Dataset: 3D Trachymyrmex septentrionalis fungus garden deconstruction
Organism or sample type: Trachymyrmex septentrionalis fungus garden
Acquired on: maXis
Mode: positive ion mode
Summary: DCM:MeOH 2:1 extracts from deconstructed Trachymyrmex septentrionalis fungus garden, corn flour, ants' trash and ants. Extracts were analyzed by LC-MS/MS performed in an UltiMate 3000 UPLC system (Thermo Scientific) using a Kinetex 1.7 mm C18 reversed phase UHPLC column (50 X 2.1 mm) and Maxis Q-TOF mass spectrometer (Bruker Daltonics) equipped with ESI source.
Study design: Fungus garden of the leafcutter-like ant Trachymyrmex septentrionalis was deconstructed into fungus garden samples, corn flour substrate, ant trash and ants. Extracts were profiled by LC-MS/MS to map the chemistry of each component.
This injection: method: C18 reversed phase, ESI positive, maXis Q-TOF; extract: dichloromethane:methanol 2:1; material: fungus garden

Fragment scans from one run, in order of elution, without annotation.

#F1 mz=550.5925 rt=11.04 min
123.0776: 56
129.1157: 52
151.1588: 55
155.1101: 44
179.1780: 46
195.1242: 46
197.0758: 41
208.9846: 44
217.1248: 52
223.0672: 52
225.0471: 42
225.2160: 64
267.2713: 137
268.2739: 89
269.2603: 54
284.3322: 89
285.3331: 48
294.3224: 48
296.3329: 220
297.3348: 57
340.3986: 41
356.3453: 46
356.3885: 444
357.3832: 82
510.4091: 42
547.3966: 48
548.6169: 107
550.5988: 999

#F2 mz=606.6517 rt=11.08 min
95.0780: 34
105.0747: 46
120.0819: 39
123.1198: 38
205.0870: 34
217.1304: 41
259.1672: 39
267.2593: 57
287.1581: 42
300.3279: 56
312.3651: 32
323.3235: 54
325.2147: 42
326.3724: 47
328.3182: 40
338.3824: 38
353.3878: 45
356.3904: 39
360.3321: 35
370.3807: 33
564.4244: 49
565.4261: 62
603.5222: 34
604.5681: 36
604.6491: 105
604.6912: 37
606.6562: 999

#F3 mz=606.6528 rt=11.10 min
138.0998: 35
145.0155: 37
251.1237: 45
267.2705: 60
284.3290: 35
296.3282: 58
323.3528: 62
324.3290: 56
326.3736: 62
340.3886: 43
343.3376: 39
350.3436: 62
352.3800: 38
353.4243: 45
354.3617: 49
356.2671: 36
356.3896: 60
425.4290: 41
547.4774: 43
562.9938: 38
563.4417: 64
566.4487: 83
567.4394: 50
603.4166: 37
604.4947: 35
604.5546: 38
604.6703: 81
606.6568: 999

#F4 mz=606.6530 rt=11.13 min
113.0930: 30
123.1168: 27
135.9750: 38
229.0885: 36
245.2262: 38
263.2421: 31
267.2654: 46
284.3010: 49
296.3304: 78
309.2055: 29
323.3347: 50
324.3419: 39
328.3565: 68
352.3984: 55
361.2763: 35
437.1957: 31
453.3760: 38
537.3869: 32
565.0012: 29
570.3359: 27
604.5842: 34
604.6680: 42
606.6559: 999

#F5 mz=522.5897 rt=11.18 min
115.0722: 50
125.1332: 66
135.1178: 63
140.1178: 53
151.1179: 69
233.1134: 52
267.2662: 126
268.3022: 107
284.3212: 54
300.3276: 54
312.3626: 83
323.3013: 48
323.3340: 109
326.0912: 49
356.3845: 55
365.1785: 48
370.3646: 122
406.4068: 62
520.2788: 92
520.5679: 104
522.5955: 999

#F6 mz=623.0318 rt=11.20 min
111.1183: 86
217.0797: 63
244.9226: 80
246.9199: 80
287.9521: 76
289.9426: 113
300.3259: 199
311.9476: 84
329.9513: 91
331.9538: 142
351.9550: 182
370.9689: 92
373.9654: 122
393.9700: 139
411.9761: 81
413.9751: 184
416.9586: 91
455.9797: 177
475.9998: 168
477.9916: 84
540.0064: 999
541.0172: 128
558.0126: 250
585.4061: 69
620.6581: 70
620.7048: 470
621.4197: 88
623.0296: 765

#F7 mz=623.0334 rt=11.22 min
183.1775: 79
249.9977: 111
284.3405: 118
289.9470: 173
290.8968: 85
300.2914: 142
300.3222: 79
311.9396: 119
323.0150: 91
393.9759: 90
395.9551: 100
413.9637: 152
415.9807: 177
416.9492: 126
455.9826: 117
457.9842: 189
476.0021: 280
477.9920: 405
485.3821: 80
496.0020: 92
540.0024: 877
558.0154: 202
579.4590: 77
605.6407: 75
619.5181: 76
620.7025: 571
621.4191: 85
623.0316: 999

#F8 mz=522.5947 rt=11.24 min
160.1733: 59
163.1507: 57
189.1575: 56
212.2085: 58
226.9540: 74
268.3013: 181
270.3083: 138
282.3150: 53
284.3374: 63
286.3094: 128
296.3279: 118
310.3412: 66
323.3301: 280
352.3546: 86
429.2274: 56
433.2532: 54
522.5917: 999

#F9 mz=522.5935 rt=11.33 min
109.1001: 87
137.0995: 62
242.2846: 81
253.0759: 48
256.2966: 48
267.2654: 81
268.2950: 63
270.3105: 51
271.2820: 48
282.3160: 147
284.3332: 69
285.2715: 47
296.3215: 64
309.1654: 64
338.3755: 56
506.5626: 93
519.4474: 75
520.4724: 48
520.5828: 133
522.5914: 999

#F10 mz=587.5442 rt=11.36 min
119.0871: 40
137.0917: 62
156.9911: 47
202.1362: 47
236.1949: 45
251.1499: 39
257.2254: 43
290.9300: 48
292.2968: 50
520.2661: 47
520.3190: 47
542.4256: 45
559.0136: 57
584.6066: 64
585.4957: 79
586.0318: 38
587.5450: 999

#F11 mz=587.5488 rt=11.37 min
162.1322: 24
269.2339: 21
285.9590: 18
338.2659: 18
516.4689: 19
568.5547: 18
571.1053: 18
585.5363: 22
587.5450: 999

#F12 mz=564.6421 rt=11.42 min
281.2949: 73
282.2786: 509
283.2817: 94
284.2928: 11
284.3268: 18
299.3065: 78
300.3058: 26
309.3255: 92
310.3098: 536
311.3129: 124
327.3370: 83
328.3470: 29
562.6288: 11
564.6429: 999

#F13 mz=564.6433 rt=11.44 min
281.2950: 67
282.2787: 517
283.2822: 78
299.3070: 91
300.3123: 15
309.3252: 85
310.3111: 494
311.3106: 129
312.3143: 14
312.3585: 12
327.3353: 79
328.3416: 29
562.6274: 16
564.6432: 999

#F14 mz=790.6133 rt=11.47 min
146.0228: 22
402.2509: 34
420.2685: 169
421.2821: 46
722.6255: 999
723.6254: 502
724.6230: 96
725.6376: 30
788.5963: 21

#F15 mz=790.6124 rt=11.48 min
120.9906: 33
176.0295: 22
340.2757: 31
420.2261: 22
420.2697: 232
421.2738: 36
722.4908: 27
722.6255: 999
723.6329: 417
724.6418: 90
725.6393: 31

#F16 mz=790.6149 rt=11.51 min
420.2729: 235
421.2776: 43
722.6242: 999
723.6332: 420
724.6349: 146
725.6305: 26

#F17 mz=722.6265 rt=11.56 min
124.1213: 49
158.9654: 45
227.1270: 46
357.3895: 57
398.2844: 54
461.0540: 48
663.4561: 53
685.4427: 81
722.6225: 999

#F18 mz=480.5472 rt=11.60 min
98.0996: 34
107.0838: 44
114.0920: 36
180.1774: 49
200.0308: 35
282.2869: 32
296.0602: 41
296.3240: 64
300.3267: 34
323.3317: 122
324.3301: 50
339.3773: 49
340.3647: 48
352.3551: 55
352.3871: 31
356.3890: 79
357.3871: 43
368.4129: 38
415.0133: 34
420.3157: 36
426.4658: 49
478.5366: 64
480.5476: 999

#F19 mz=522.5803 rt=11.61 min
113.0976: 571
116.9719: 678
137.0556: 482
211.0985: 580
218.0217: 508
240.2493: 785
244.2373: 553
248.0577: 491
256.3066: 517
267.2757: 508
284.3380: 785
296.3356: 740
300.3214: 812
319.1430: 500
461.2564: 482
520.2667: 758
520.5549: 999

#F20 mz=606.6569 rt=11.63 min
115.9662: 31
132.0971: 39
213.1604: 33
233.0812: 33
267.2666: 46
284.3032: 36
285.2954: 35
296.3286: 64
298.3094: 55
323.3202: 41
328.3690: 64
331.1391: 37
352.3867: 53
353.3889: 40
354.3898: 33
360.1896: 32
411.0307: 33
546.9603: 39
565.4608: 38
604.6763: 58
606.6569: 999

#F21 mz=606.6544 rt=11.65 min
110.1023: 35
230.1372: 36
267.2633: 57
283.3155: 42
284.3000: 43
284.3335: 36
296.3278: 55
300.3220: 38
323.3322: 116
329.3517: 42
357.3958: 35
362.2767: 38
379.1988: 46
566.9877: 38
567.4330: 62
569.0017: 36
588.6418: 44
603.4115: 57
604.6507: 105
604.6855: 87
606.6532: 999

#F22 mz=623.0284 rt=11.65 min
161.1274: 90
176.0295: 90
177.1704: 88
248.9737: 108
300.2830: 114
300.3259: 294
308.9264: 101
333.9487: 125
349.9554: 118
351.9602: 190
393.9739: 310
415.9761: 102
416.9800: 117
455.9807: 142
457.9602: 150
475.9912: 238
477.0049: 118
477.9831: 361
540.0059: 720
540.9965: 132
558.0157: 289
559.0134: 138
583.5052: 106
604.6401: 113
620.6333: 98
620.7083: 934
621.5067: 138
623.0333: 999

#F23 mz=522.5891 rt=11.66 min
99.0771: 489
145.0254: 405
180.9464: 370
184.1160: 433
221.1541: 412
235.1248: 384
259.0805: 405
268.2909: 999
283.3146: 377
338.3787: 615
340.3917: 720
394.3883: 510
520.5590: 685
520.5980: 391

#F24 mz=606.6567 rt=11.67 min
123.1172: 60
145.0983: 49
225.0768: 55
253.1401: 66
267.2769: 44
284.3263: 107
296.3333: 77
323.3316: 110
329.3686: 45
340.3916: 68
352.3917: 44
354.3676: 78
564.4274: 49
603.4279: 48
604.3083: 49
604.6655: 90
606.6546: 999

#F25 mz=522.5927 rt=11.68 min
147.1151: 75
191.0718: 71
214.2417: 61
239.2438: 69
246.0355: 57
256.2989: 61
271.3317: 90
273.2986: 56
282.3117: 68
284.3391: 61
286.3062: 55
296.2955: 73
296.3359: 74
300.3479: 68
338.3660: 83
520.5651: 99
522.5901: 999

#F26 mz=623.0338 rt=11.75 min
111.0806: 115
180.0708: 108
182.9696: 103
222.9853: 147
248.9184: 133
267.9429: 162
282.2811: 110
287.9392: 139
309.9458: 111
326.3404: 108
336.9500: 108
349.9321: 110
353.9523: 111
393.9538: 108
413.9820: 203
415.9709: 331
455.9891: 257
477.9814: 370
478.9889: 210
520.0124: 133
525.2921: 103
540.0029: 822
553.3268: 111
558.0202: 252
581.4968: 106
602.0242: 100
620.7075: 830
623.0396: 999

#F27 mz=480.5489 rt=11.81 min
161.1385: 26
170.0284: 28
300.3239: 46
310.3452: 63
311.3450: 54
312.3438: 32
312.3604: 37
323.3303: 80
328.3587: 146
329.3378: 33
338.3741: 55
352.3884: 32
356.3863: 127
480.5469: 999

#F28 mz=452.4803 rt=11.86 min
110.0992: 78
144.1396: 71
144.1769: 59
203.0725: 95
228.2647: 68
258.2769: 110
281.1025: 59
282.3171: 54
284.3308: 97
300.3261: 242
301.3363: 57
324.3694: 71
328.3528: 238
329.3637: 95
336.1862: 65
338.3810: 88
339.3929: 53
340.3585: 98
350.3695: 62
364.3921: 88
366.3837: 54
434.4660: 57
450.5096: 139
452.4846: 999

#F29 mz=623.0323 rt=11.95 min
102.0558: 110
125.9945: 132
227.9830: 147
232.9241: 127
239.0896: 114
245.9322: 110
263.9483: 123
267.9395: 143
289.9377: 116
290.9178: 124
300.2407: 120
300.3302: 380
301.3207: 116
309.9483: 165
331.9525: 209
393.9806: 279
413.9758: 302
415.9848: 136
455.9752: 170
475.9941: 312
477.9914: 479
540.0057: 990
558.0135: 337
620.6500: 154
620.7112: 587
621.3506: 120
621.4188: 215
623.0289: 999

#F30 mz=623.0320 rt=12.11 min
269.9371: 57
270.9136: 54
274.9318: 94
289.9415: 60
300.3297: 76
331.9521: 141
333.9478: 115
349.9569: 59
351.9601: 68
353.9566: 78
373.9673: 75
393.9699: 289
395.9619: 71
411.9798: 82
413.9768: 162
415.9735: 132
435.9818: 53
455.9837: 261
475.9902: 225
477.9909: 434
540.0065: 877
541.0057: 136
558.0176: 303
602.0149: 69
605.6443: 52
620.7101: 613
621.4176: 78
623.0306: 999

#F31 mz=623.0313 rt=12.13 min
247.9348: 53
269.9414: 41
290.9302: 54
291.9392: 71
300.2828: 45
331.9530: 189
333.9453: 59
349.9624: 44
351.9625: 40
353.9601: 61
373.9648: 42
393.9706: 225
413.9777: 121
414.9700: 52
415.9716: 166
416.9750: 48
455.9854: 176
457.9809: 107
475.9901: 250
477.9886: 384
478.9784: 49
540.0071: 999
541.0135: 112
558.0186: 358
559.0214: 60
604.6329: 48
620.7064: 302
623.0313: 980

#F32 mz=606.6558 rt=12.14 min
111.1200: 18
159.1137: 16
175.1105: 18
200.0784: 18
251.1217: 17
264.0594: 18
267.2677: 31
268.2715: 21
282.2718: 17
284.3280: 25
286.3399: 16
287.0618: 15
294.2708: 17
296.3386: 36
297.3307: 22
298.3150: 18
323.3280: 43
328.3544: 29
340.3997: 36
352.3927: 45
354.3764: 26
379.9897: 17
566.4519: 19
590.6526: 35
604.4424: 31
604.5316: 19
604.6495: 39
606.6541: 999

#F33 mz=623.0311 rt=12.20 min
158.9644: 61
216.9203: 56
226.9543: 103
287.9477: 55
288.9295: 44
289.9422: 83
291.9376: 42
311.9479: 80
331.9494: 95
333.9499: 81
351.9579: 88
353.9547: 68
373.9619: 65
393.9698: 223
395.9611: 83
411.9851: 51
413.9734: 193
415.9702: 121
455.9845: 167
457.9855: 85
475.9918: 209
476.9964: 62
477.9859: 417
540.0046: 999
541.0081: 151
558.0161: 355
620.7011: 73
623.0331: 933

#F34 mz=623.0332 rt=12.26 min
216.9239: 55
226.9491: 56
269.9362: 43
274.9383: 39
287.9503: 54
289.9456: 51
291.9456: 67
309.9488: 38
311.9488: 52
331.9547: 102
333.9486: 51
349.9664: 41
351.9615: 83
391.9766: 39
393.9707: 200
395.9678: 38
413.9756: 124
415.9679: 68
455.9878: 140
457.9858: 39
475.9946: 225
477.9901: 326
478.9839: 44
540.0049: 851
541.0033: 76
558.0178: 275
559.0155: 41
623.0327: 999

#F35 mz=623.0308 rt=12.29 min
185.9499: 38
204.9745: 41
226.9541: 54
269.9357: 47
287.9497: 41
289.9390: 35
290.9283: 39
291.9384: 54
311.9462: 40
329.9563: 48
331.9547: 129
333.9504: 53
351.9608: 79
353.9575: 60
391.9727: 44
393.9701: 172
395.9692: 52
413.9786: 89
415.9696: 101
455.9892: 199
457.9812: 52
475.9921: 239
477.9891: 267
478.9827: 57
540.0057: 999
541.0054: 105
558.0152: 276
623.0315: 879

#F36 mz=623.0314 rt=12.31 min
168.0018: 51
245.9396: 48
269.9346: 48
287.9481: 44
289.9452: 72
290.9256: 53
291.9419: 53
292.9199: 58
329.9598: 67
331.9544: 121
351.9601: 67
353.9562: 45
371.9684: 42
391.9720: 44
393.9683: 242
413.9763: 181
414.9622: 43
415.9733: 151
455.9889: 219
457.9803: 84
475.9925: 232
477.9893: 457
478.9821: 39
540.0053: 999
541.0112: 142
558.0172: 346
559.0112: 38
623.0321: 947

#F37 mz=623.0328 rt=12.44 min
267.9417: 40
269.9386: 46
287.9463: 41
289.9437: 88
290.9306: 42
331.9539: 119
333.9531: 44
351.9617: 108
353.9566: 56
373.9655: 53
393.9706: 210
395.9690: 42
413.9769: 151
415.9733: 146
455.9874: 198
457.9835: 64
475.9934: 221
477.9892: 424
478.9880: 46
540.0068: 986
541.0086: 118
558.0170: 314
623.0324: 999

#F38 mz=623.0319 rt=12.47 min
269.9357: 37
289.9453: 55
291.9370: 37
311.9489: 37
329.9571: 40
331.9532: 122
351.9607: 71
353.9544: 46
393.9706: 227
395.9681: 40
413.9773: 150
415.9733: 136
455.9875: 186
457.9877: 53
475.9940: 216
477.9892: 373
478.9865: 48
540.0065: 960
541.0093: 117
558.0185: 339
559.0219: 39
623.0336: 999

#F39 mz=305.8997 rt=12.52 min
143.9560: 65
151.8670: 71
171.8678: 83
172.8593: 105
173.8652: 66
174.8803: 68
180.8862: 113
182.8817: 84
189.8791: 66
198.8931: 106
202.8676: 85
207.1293: 65
213.8741: 67
215.8967: 136
217.8776: 106
224.8992: 150
226.7523: 65
226.8937: 999
232.9106: 75
241.8833: 71
252.8917: 66
253.8809: 153
254.8959: 131
256.9409: 66
280.8849: 111
282.8820: 70
285.7445: 67
292.9551: 72

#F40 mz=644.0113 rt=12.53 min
149.9889: 76
163.0226: 49
188.0013: 58
191.0156: 47
209.9669: 55
230.1426: 52
238.8922: 69
248.9025: 80
250.9397: 79
260.9320: 49
282.8853: 47
282.9059: 63
316.8067: 55
355.7655: 47
396.6783: 47
459.1186: 47
503.7660: 49
533.6962: 50
574.1526: 46
575.6863: 60
598.7874: 62
600.7211: 53
602.0187: 124
622.0168: 111
644.0103: 999

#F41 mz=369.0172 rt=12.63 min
124.0881: 999
134.9971: 662
156.9994: 629
226.8876: 447
228.9292: 359
230.8967: 519
246.9179: 370
248.8983: 364
250.9423: 872
251.8341: 348
262.9444: 381
269.3174: 359
278.8372: 353
282.3029: 348
300.8986: 364
307.1779: 414
313.8333: 370
327.1627: 403
333.9395: 430

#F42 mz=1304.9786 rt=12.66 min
266.9097: 57
317.0413: 60
369.9097: 79
621.8837: 56
622.0336: 416
623.0345: 84
644.9985: 58
683.9537: 191
685.9565: 124
686.9523: 52
701.9601: 999
702.9623: 138
703.9653: 453
704.9677: 82
705.9648: 65
711.9440: 110
713.9727: 121
802.6975: 75
807.3211: 52
823.4586: 53
838.2340: 67
911.1035: 54
930.5232: 55
1045.0355: 66
1053.4442: 62
1168.9504: 54
1179.7384: 55
1304.9811: 290

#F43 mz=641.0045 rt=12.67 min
243.9232: 61
250.9393: 97
262.9031: 62
311.0053: 44
358.9392: 51
367.8407: 45
371.9634: 46
421.7618: 45
434.0008: 51
443.1645: 77
446.9808: 59
465.1390: 59
496.7137: 50
503.1981: 44
508.9791: 53
510.5225: 62
535.6956: 55
535.7629: 62
540.6931: 45
554.9391: 67
562.0063: 64
582.0095: 79
602.0231: 999
602.8331: 44
603.0232: 270
622.0353: 84
637.9899: 57
641.0009: 215

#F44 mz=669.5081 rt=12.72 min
123.9937: 33
135.0125: 31
168.0011: 57
254.9302: 38
256.9336: 29
311.9442: 43
330.9519: 30
336.1687: 28
375.8180: 33
375.9615: 35
388.1106: 37
402.7727: 37
415.9951: 37
416.9435: 33
420.8087: 29
434.0045: 31
477.9952: 51
540.0026: 245
541.0086: 47
558.0209: 59
582.0132: 51
602.0200: 303
603.0150: 32
622.0299: 999
623.0286: 152
624.0294: 33
629.4837: 38
641.0070: 41

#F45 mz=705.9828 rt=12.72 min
155.0453: 73
210.9231: 59
248.8983: 85
250.9491: 73
266.9128: 75
331.2152: 63
366.9845: 89
393.9911: 54
406.0696: 55
444.3329: 61
455.9883: 68
477.4366: 72
505.9031: 55
517.9893: 71
551.5826: 66
565.7123: 52
570.3745: 75
582.0344: 80
586.8435: 65
602.0209: 399
602.7708: 59
603.0099: 67
622.0239: 311
644.0112: 999
645.0125: 273
659.9655: 54
685.9922: 97
705.9843: 534

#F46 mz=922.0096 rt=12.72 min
101.0764: 37
248.8770: 46
248.9393: 41
250.9292: 53
266.9098: 55
299.1610: 36
301.0611: 40
339.9356: 46
457.9544: 41
492.7762: 44
502.5563: 47
507.2495: 45
544.8754: 41
578.3323: 64
622.0291: 202
623.0279: 105
689.6910: 38
699.1838: 36
705.9943: 84
728.9617: 36
792.2609: 42
882.0397: 43
914.7342: 37
922.0114: 999

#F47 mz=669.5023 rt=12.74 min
166.9572: 31
170.9396: 25
188.9163: 45
282.8863: 26
300.9387: 32
309.9597: 29
439.1229: 27
455.9801: 24
494.2909: 25
519.9940: 23
532.7638: 23
539.9469: 31
539.9998: 133
551.1237: 24
569.7057: 34
582.0355: 55
602.0224: 268
603.0141: 69
614.7770: 32
619.9531: 24
622.0274: 999
623.0334: 141
624.0229: 35
641.0186: 33
641.5139: 50
649.9963: 38
653.7075: 27
657.9989: 36

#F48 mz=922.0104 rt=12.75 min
120.0048: 62
133.0703: 53
214.9102: 43
267.1128: 45
289.8856: 62
393.8837: 70
500.7745: 49
507.8427: 55
583.8301: 41
602.0237: 99
622.0296: 226
623.0389: 114
624.3079: 58
634.8963: 43
677.9753: 65
705.9842: 90
706.9929: 46
774.6263: 50
790.0132: 65
832.3384: 49
922.0092: 999

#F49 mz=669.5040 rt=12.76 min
136.9996: 36
200.0413: 31
262.9096: 33
300.9870: 40
373.9757: 31
410.8040: 32
486.7941: 36
519.9959: 32
540.0051: 81
590.8906: 32
602.0207: 415
603.0338: 72
605.3699: 31
616.6779: 35
621.9537: 51
622.0282: 999
622.7190: 31
623.0331: 119
624.0302: 47
629.9424: 31
638.9722: 38
641.0255: 79
648.4349: 30
648.4840: 60
648.9764: 31
657.9849: 32
658.0275: 40
666.0638: 31

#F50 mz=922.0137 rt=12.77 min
177.1353: 58
250.9487: 81
301.1328: 101
349.9966: 52
558.4426: 51
606.3057: 48
618.7124: 52
622.0276: 269
645.0328: 56
705.9730: 50
712.9771: 58
722.9710: 61
729.9383: 60
768.9084: 75
789.9807: 51
814.2273: 61
922.0143: 999

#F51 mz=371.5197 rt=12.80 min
138.9907: 568
247.9343: 999
270.9714: 554
289.9895: 597
298.9923: 544
300.9900: 630
359.2447: 677
